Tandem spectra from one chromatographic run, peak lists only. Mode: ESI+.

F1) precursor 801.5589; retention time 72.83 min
(184.0745; 100), (219.1758; 46)

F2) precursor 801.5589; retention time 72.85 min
(203.0910; 5), (219.1147; 100), (560.1757; 4), (728.3467; 10), (783.2224; 6), (784.0133; 16), (784.6907; 19)

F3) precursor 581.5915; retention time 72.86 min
(97.1013; 4), (147.1167; 5), (209.1921; 4), (239.0489; 5), (337.0259; 35), (393.0887; 63), (419.3876; 4), (469.1199; 21), (525.1832; 100)

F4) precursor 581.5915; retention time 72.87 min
(509.5787; 12), (525.2219; 100), (526.1969; 24), (563.6399; 19)

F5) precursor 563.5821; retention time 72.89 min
(471.5295; 4), (489.5523; 25), (509.5441; 100)

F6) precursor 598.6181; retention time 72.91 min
(201.2155; 3), (220.2626; 6), (265.0688; 3), (297.2858; 7), (311.3350; 5), (321.2109; 6), (339.2686; 3), (343.3097; 5), (371.3662; 5), (384.8420; 4), (393.0562; 3), (417.4211; 4), (423.4575; 4), (439.3801; 3), (472.7648; 5), (506.5981; 6), (509.9537; 5), (517.4525; 3), (521.6653; 6), (522.4376; 3), (524.4936; 4), (527.4685; 5), (538.4945; 12), (541.3596; 4), (542.5555; 10), (545.5397; 5), (549.5892; 4), (554.5352; 3), (561.0447; 6), (562.0288; 5), (563.5406; 11), (578.5055; 5), (580.7642; 24), (581.5822; 41), (590.2165; 4), (598.6208; 100)

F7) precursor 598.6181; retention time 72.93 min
(143.1866; 7), (145.0901; 4), (191.1570; 9), (195.1107; 8), (209.0367; 7), (219.1526; 16), (220.1794; 7), (225.2665; 6), (261.1141; 7), (287.1722; 4), (304.1315; 6), (311.1286; 7), (319.1481; 9), (371.2756; 5), (417.5049; 5), (458.4580; 7), (465.3235; 5), (471.2347; 12), (472.4670; 7), (473.3963; 5), (479.5681; 8), (510.6778; 11), (523.3224; 8), (524.9930; 8), (526.1617; 8), (540.3826; 7), (541.3648; 9), (542.5073; 12), (545.4062; 9), (554.3600; 5), (563.5925; 12), (564.4037; 11), (570.6324; 5), (580.6279; 100), (581.5831; 79), (582.5814; 9)

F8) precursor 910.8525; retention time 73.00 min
(269.2404; 11), (297.1673; 14), (433.0486; 20), (465.5213; 24), (469.4791; 25), (481.8809; 12), (493.6772; 12), (507.5512; 12), (525.6947; 13), (545.4120; 12), (561.6729; 13), (607.7853; 45), (608.6165; 40), (609.5695; 50), (651.7731; 17), (657.5090; 13), (658.3528; 57), (659.4339; 30), (665.7731; 16), (670.7018; 12), (687.4135; 12), (688.5437; 17), (735.6086; 28), (763.7283; 20), (791.7799; 12), (805.9452; 16), (847.6653; 28), (850.9796; 51), (851.9978; 20), (852.9204; 27), (863.7086; 100), (869.3137; 14), (874.8802; 20), (878.4928; 26), (893.0511; 90), (893.9296; 28)

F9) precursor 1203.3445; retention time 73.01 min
(248.9402; 5), (265.0995; 4), (266.9700; 13), (280.9639; 49), (282.0208; 13), (282.9698; 16), (295.0732; 5), (325.0080; 5), (326.8999; 17), (340.9777; 45), (342.0783; 10), (343.0553; 7), (355.1315; 88), (356.1513; 28), (357.1494; 29), (415.1265; 12), (416.4980; 4), (429.0334; 100), (430.0945; 45), (431.0420; 62), (503.1459; 38), (504.1797; 29), (505.0832; 36), (1168.3993; 4), (1186.1034; 6)

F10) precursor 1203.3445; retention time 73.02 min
(248.9679; 4), (265.0427; 6), (266.9562; 7), (268.0754; 5), (281.0516; 56), (282.0675; 12), (325.0088; 9), (326.0932; 5), (326.9740; 6), (340.9474; 39), (342.0436; 14), (355.1520; 69), (356.0697; 31), (369.2499; 6), (415.0814; 7), (429.2037; 100), (430.1638; 65), (503.1342; 41), (504.2404; 36), (874.2338; 4), (1184.9753; 7), (1186.0524; 7)

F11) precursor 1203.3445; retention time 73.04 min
(267.1141; 7), (281.0825; 38), (282.0703; 21), (325.0274; 5), (326.0435; 10), (326.9441; 6), (341.0973; 30), (342.1032; 11), (355.0498; 68), (356.0921; 24), (401.0197; 4), (415.1210; 4), (429.0524; 100), (430.0606; 61), (503.0914; 45), (504.1718; 33), (947.6631; 7), (1131.3031; 4), (1135.3679; 4), (1172.8151; 5), (1184.9220; 5), (1186.2008; 8)

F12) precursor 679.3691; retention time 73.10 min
(191.0545; 4), (213.2573; 8), (259.0930; 7), (365.2769; 5), (367.3750; 6), (380.4597; 4), (409.2964; 5), (423.2716; 4), (436.4585; 8), (451.5363; 12), (461.4402; 6), (469.4561; 6), (473.6765; 8), (491.7833; 10), (493.3823; 10), (495.5191; 5), (497.8049; 6), (536.5059; 5), (567.5309; 5), (569.8758; 5), (571.7781; 4), (582.8073; 5), (605.1743; 10), (607.6054; 11), (619.8815; 8), (621.7610; 13), (622.6933; 10), (623.4223; 20), (628.6292; 10), (629.7443; 9), (634.6078; 6), (648.2927; 6), (649.6228; 8), (651.9073; 6), (661.6575; 100), (662.6085; 95)

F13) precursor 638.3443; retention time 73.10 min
(393.0887; 8), (394.0919; 8), (525.1844; 9), (526.1868; 29), (581.2470; 12), (582.2505; 100)

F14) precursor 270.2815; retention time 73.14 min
(158.1138; 100), (210.2018; 9), (212.2125; 6), (224.2634; 7), (228.1714; 6), (252.2805; 37), (253.2439; 14)

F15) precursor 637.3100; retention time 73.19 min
(393.0892; 5), (525.1837; 17), (581.2474; 100), (637.3091; 37)

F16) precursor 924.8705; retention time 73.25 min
(269.3156; 8), (285.2085; 8), (441.4088; 8), (451.7114; 13), (469.9469; 10), (479.5510; 22), (481.5607; 9), (483.3567; 21), (511.5682; 11), (531.5103; 8), (577.0850; 18), (577.8442; 20), (578.8875; 8), (603.6134; 14), (625.6455; 34), (640.4966; 8), (651.6718; 20), (653.5198; 12), (668.7438; 8), (672.4663; 12), (678.7740; 8), (693.8018; 13), (707.7002; 23), (735.7515; 26), (763.7283; 19), (777.8951; 8), (799.7714; 8), (806.0436; 10), (848.7407; 8), (852.9590; 7), (864.9280; 17), (868.9336; 11), (889.9423; 8), (907.0552; 78), (907.9506; 100), (910.2125; 11)

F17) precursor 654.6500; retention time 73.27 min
(213.2150; 8), (241.1517; 25), (255.3027; 10), (269.2078; 58), (283.2024; 20), (297.2150; 36), (311.2521; 28), (325.2993; 26), (339.3102; 25), (353.3396; 27), (367.3613; 32), (381.3417; 25), (395.4767; 50), (409.4636; 34), (423.4152; 100), (437.4182; 22), (451.4389; 54), (493.6614; 4), (507.5610; 8), (635.9388; 4), (637.3652; 67)

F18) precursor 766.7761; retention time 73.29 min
(269.2962; 13), (283.2662; 13), (297.2870; 44), (311.2435; 20), (325.3361; 63), (339.4192; 12), (353.3881; 51), (367.4280; 5), (395.4017; 15), (409.4022; 9), (423.5207; 26), (437.5002; 9), (451.4669; 67), (465.4259; 24), (479.5681; 85), (481.4231; 4), (493.5782; 38), (507.5776; 100), (509.5166; 7), (521.5713; 24), (523.6416; 10), (535.6715; 35), (549.7196; 12), (611.4507; 4), (625.6754; 12), (703.7941; 6), (707.1965; 4), (748.1929; 17), (748.8701; 92), (749.7665; 48)

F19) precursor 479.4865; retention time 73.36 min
(237.2511; 4), (389.3310; 7), (405.4162; 19), (407.4144; 17), (425.4667; 100), (461.4703; 9)

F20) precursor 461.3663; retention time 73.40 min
(113.1444; 5), (141.1044; 79), (149.0395; 12), (155.0908; 62), (167.1264; 4), (289.0875; 91), (303.1849; 100), (307.2622; 40), (321.2234; 49), (433.5013; 5), (443.5036; 35)

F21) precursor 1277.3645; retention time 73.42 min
(281.0544; 36), (324.9499; 13), (326.9794; 16), (328.0132; 9), (341.0580; 49), (342.0084; 23), (343.0307; 26), (344.8379; 10), (355.0803; 100), (356.1714; 55), (357.0821; 17), (371.1402; 12), (388.1257; 8), (415.0786; 16), (416.9170; 9), (429.2322; 94), (430.2518; 43), (431.0664; 17), (503.1219; 45), (504.2094; 45), (505.1318; 37), (576.9880; 11), (792.6768; 13), (801.0583; 13), (855.9595; 13), (864.2913; 21), (878.8463; 9), (933.8723; 11), (1122.2166; 11), (1129.9624; 8), (1146.0681; 8), (1225.6954; 8), (1235.9281; 8), (1245.0283; 15), (1260.2051; 36), (1261.2200; 12)

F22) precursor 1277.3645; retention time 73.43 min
(267.0975; 15), (280.9975; 20), (282.1669; 10), (295.3340; 8), (296.2002; 8), (325.0630; 40), (328.8957; 8), (341.0053; 51), (342.0150; 26), (355.1474; 47), (356.0867; 33), (357.1436; 49), (401.0072; 9), (429.1038; 100), (430.2164; 26), (431.0524; 9), (503.1403; 19), (504.2251; 28), (505.2303; 36), (507.2791; 14), (525.6345; 10), (554.5725; 8), (591.4539; 10), (775.6996; 14), (799.4163; 8), (836.8145; 11), (918.6459; 14), (1031.2227; 8), (1095.2361; 9), (1154.4655; 10), (1215.6180; 14), (1218.1144; 9), (1242.2042; 20), (1245.2534; 13), (1260.5781; 9), (1261.5690; 20)

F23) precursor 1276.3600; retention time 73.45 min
(264.9113; 29), (280.9908; 83), (325.2552; 32), (341.0634; 77), (355.1124; 98), (369.3060; 18), (429.1218; 100), (430.1115; 11), (451.4448; 22), (503.1633; 49), (535.5884; 12), (548.6559; 16), (577.1927; 17), (607.8066; 26), (628.4594; 14), (713.8984; 30), (796.0551; 14), (875.8469; 19), (876.9656; 28), (905.0490; 37), (916.7024; 14), (947.2048; 34), (949.8418; 14), (1003.8065; 13), (1008.1243; 15), (1065.9646; 18), (1069.7162; 23), (1151.9196; 14), (1163.8778; 17), (1173.9198; 19), (1216.2550; 15), (1220.2314; 18), (1223.1588; 32), (1240.2837; 49), (1241.1255; 30), (1243.2576; 28)

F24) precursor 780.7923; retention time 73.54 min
(283.2412; 7), (285.2439; 6), (297.2695; 8), (311.2612; 29), (325.3112; 13), (339.3751; 46), (353.4194; 16), (367.3586; 49), (381.4181; 18), (395.3789; 73), (409.4735; 12), (423.4239; 74), (437.4461; 18), (440.4558; 6), (451.4700; 69), (465.5217; 19), (479.5296; 51), (507.5565; 66), (509.5184; 37), (521.5944; 18), (523.5445; 7), (535.5615; 41), (537.3129; 10), (549.6342; 4), (563.6132; 7), (745.0193; 6), (745.7848; 10), (762.7831; 100), (763.7466; 25), (780.8033; 15)

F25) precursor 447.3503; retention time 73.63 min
(85.0822; 25), (99.0794; 20), (141.0440; 71), (148.9672; 8), (289.0995; 100), (307.1448; 36)

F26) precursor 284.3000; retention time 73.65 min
(158.1249; 10), (200.1718; 4), (248.2702; 12), (249.2144; 43), (256.2859; 5), (266.2612; 33), (267.2013; 100)

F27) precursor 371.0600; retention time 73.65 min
(116.9689; 13), (195.0375; 100), (268.9518; 8), (310.9990; 11), (329.0096; 14), (353.0464; 4), (371.0569; 8)

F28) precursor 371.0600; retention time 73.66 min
(128.9686; 4), (147.0420; 5), (195.0273; 23), (241.1799; 4), (259.1453; 11), (295.0049; 10), (310.9813; 8), (329.0269; 100), (353.0797; 14), (355.1707; 13)

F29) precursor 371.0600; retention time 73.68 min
(146.9711; 5), (194.9308; 20), (259.1414; 11), (294.9256; 11), (310.9535; 8), (328.9758; 100), (353.0370; 18), (354.9873; 13)

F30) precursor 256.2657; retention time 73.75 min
(74.0975; 5), (83.0410; 4), (95.1133; 8), (99.0111; 9), (114.1420; 9), (123.0554; 14), (130.0265; 13), (131.0494; 10), (142.1323; 5), (148.1893; 12), (150.1599; 11), (153.1307; 7), (154.0975; 15), (156.1977; 6), (158.0437; 19), (165.1574; 8), (169.0514; 16), (174.1089; 4), (180.0331; 23), (186.1032; 7), (187.2248; 11), (195.0528; 17), (198.2185; 12), (201.2152; 31), (202.2393; 50), (214.1624; 12), (224.1878; 30), (227.1263; 6), (238.2247; 100), (239.1424; 55)

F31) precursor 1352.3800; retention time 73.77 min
(355.0915; 18), (429.1166; 27), (709.4492; 18), (714.6049; 12), (875.4690; 73), (955.8960; 47), (1095.9247; 19), (1100.6259; 100), (1120.2675; 14), (1123.9542; 20), (1146.3890; 31), (1222.1835; 19), (1224.5006; 16), (1228.3196; 36), (1261.2800; 26), (1278.3665; 12), (1292.5715; 32), (1294.1464; 44), (1334.3480; 93), (1343.7258; 36)

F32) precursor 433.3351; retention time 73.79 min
(85.0814; 49), (127.1393; 68), (139.1694; 4), (141.0843; 86), (148.9896; 27), (208.9597; 4), (219.0103; 5), (245.0631; 8), (274.9866; 93), (289.1711; 100), (293.1418; 32), (307.1757; 28), (321.0031; 37), (322.9745; 26), (335.2563; 5), (377.0759; 40), (391.3381; 4), (415.4871; 33), (416.2914; 17)

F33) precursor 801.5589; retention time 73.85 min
(184.0745; 47), (219.1759; 100), (313.0575; 5), (707.6313; 4), (718.6014; 5), (775.3882; 5)

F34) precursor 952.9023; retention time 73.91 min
(311.3069; 12), (312.3614; 12), (313.2435; 12), (397.4349; 10), (451.3897; 10), (483.4561; 20), (497.3634; 14), (507.5892; 26), (524.4556; 10), (603.5785; 10), (604.6107; 10), (605.6113; 34), (607.8661; 11), (621.5386; 19), (627.6599; 10), (651.6803; 24), (652.4488; 12), (653.5248; 41), (665.8286; 10), (679.6066; 11), (693.8958; 14), (698.8435; 11), (707.5852; 10), (735.8114; 17), (763.5221; 13), (777.8472; 15), (833.9872; 11), (845.6620; 28), (858.2181; 13), (875.7170; 40), (893.0601; 17), (905.6074; 15), (918.0795; 12), (935.2493; 39), (935.9492; 100), (944.1687; 10)

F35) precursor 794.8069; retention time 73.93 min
(283.2910; 7), (297.2366; 33), (299.2478; 5), (311.3441; 16), (339.3027; 13), (353.2879; 73), (367.3876; 18), (381.4485; 46), (395.4149; 25), (409.3759; 54), (423.4324; 41), (436.4692; 5), (437.5249; 25), (440.3741; 5), (451.4188; 73), (465.4700; 27), (479.5099; 77), (493.5231; 31), (494.3093; 5), (495.5458; 22), (507.5041; 98), (509.5380; 7), (521.5109; 76), (522.7299; 10), (523.4874; 100), (535.5442; 83), (537.6063; 16), (549.5243; 54), (550.5571; 4), (551.6143; 16), (563.6700; 14), (653.7301; 16), (722.6790; 5), (759.0349; 5), (776.7832; 80), (777.7148; 37)

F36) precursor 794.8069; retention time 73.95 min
(184.1530; 5), (269.3200; 7), (283.2784; 5), (297.2279; 26), (311.3473; 12), (325.2678; 41), (353.4333; 42), (367.3387; 15), (381.4186; 27), (409.5018; 33), (423.4839; 42), (465.5541; 22), (493.5958; 11), (495.5231; 22), (507.6017; 83), (509.5434; 7), (521.5980; 56), (522.6082; 8), (523.6248; 100), (535.6442; 60), (537.7196; 12), (549.6503; 49), (551.7377; 19), (563.7294; 27), (577.6758; 6), (653.7279; 11), (699.3877; 6), (738.7372; 5), (760.0511; 4), (776.8152; 74), (777.8149; 43)

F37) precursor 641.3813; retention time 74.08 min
(194.9567; 100), (196.9214; 6), (264.1864; 5), (283.3023; 10), (283.9274; 7), (287.3534; 6), (305.2400; 6), (312.3529; 8), (319.1499; 7), (367.2969; 6), (381.4463; 7), (385.7100; 6), (397.2506; 6), (435.3381; 8), (446.4089; 9), (469.4319; 7), (477.1780; 9), (487.5128; 8), (493.7318; 6), (494.3955; 6), (497.1400; 6), (525.5950; 6), (536.4366; 12), (581.6667; 7), (582.6478; 5), (583.3283; 7), (585.4526; 15), (594.5344; 7), (603.7401; 15), (604.4972; 7), (605.6281; 18), (607.4462; 6), (622.6603; 24), (623.5476; 74), (624.4067; 55), (625.0369; 14)

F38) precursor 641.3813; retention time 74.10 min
(195.0024; 100), (255.2847; 8), (262.2594; 8), (267.2528; 9), (340.0324; 14), (340.7517; 14), (379.3962; 8), (402.3495; 11), (427.4116; 9), (438.3155; 10), (444.3728; 8), (463.4173; 7), (469.1268; 9), (487.4953; 9), (494.2527; 9), (496.4727; 17), (501.5698; 10), (508.6111; 14), (510.6574; 11), (533.6116; 8), (557.5466; 8), (567.5442; 11), (569.6558; 11), (582.8561; 8), (583.7715; 9), (585.3940; 41), (591.6000; 11), (605.7250; 26), (607.0040; 21), (611.1223; 8), (613.6546; 11), (618.0788; 13), (622.9043; 55), (623.5740; 94), (624.5193; 42), (625.2534; 14)

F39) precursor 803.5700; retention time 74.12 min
(184.1117; 5), (219.1278; 100), (220.1536; 97), (221.1750; 21), (520.7800; 4), (538.8552; 8), (546.6418; 5), (549.5157; 5), (550.7299; 5), (604.0149; 5), (673.5372; 7), (709.3588; 15), (713.7405; 5), (729.5575; 11), (730.5620; 16), (768.0077; 10), (773.6718; 7), (784.8545; 20), (785.9469; 47), (786.6744; 30)

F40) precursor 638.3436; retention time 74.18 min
(581.2601; 18), (582.2724; 100), (620.6654; 4), (621.3975; 16)

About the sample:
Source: Mus musculus
MS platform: LTQ Orbitrap Velos
Preparation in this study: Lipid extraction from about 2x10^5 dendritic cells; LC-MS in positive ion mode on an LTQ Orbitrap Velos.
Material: dendritic cells
Method: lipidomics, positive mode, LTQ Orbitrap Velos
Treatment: West Nile virus wild type (WNV-NY)
Time: 24 h
Study: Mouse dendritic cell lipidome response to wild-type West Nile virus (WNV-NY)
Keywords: omics, proteomics, West Nile virus
Accession: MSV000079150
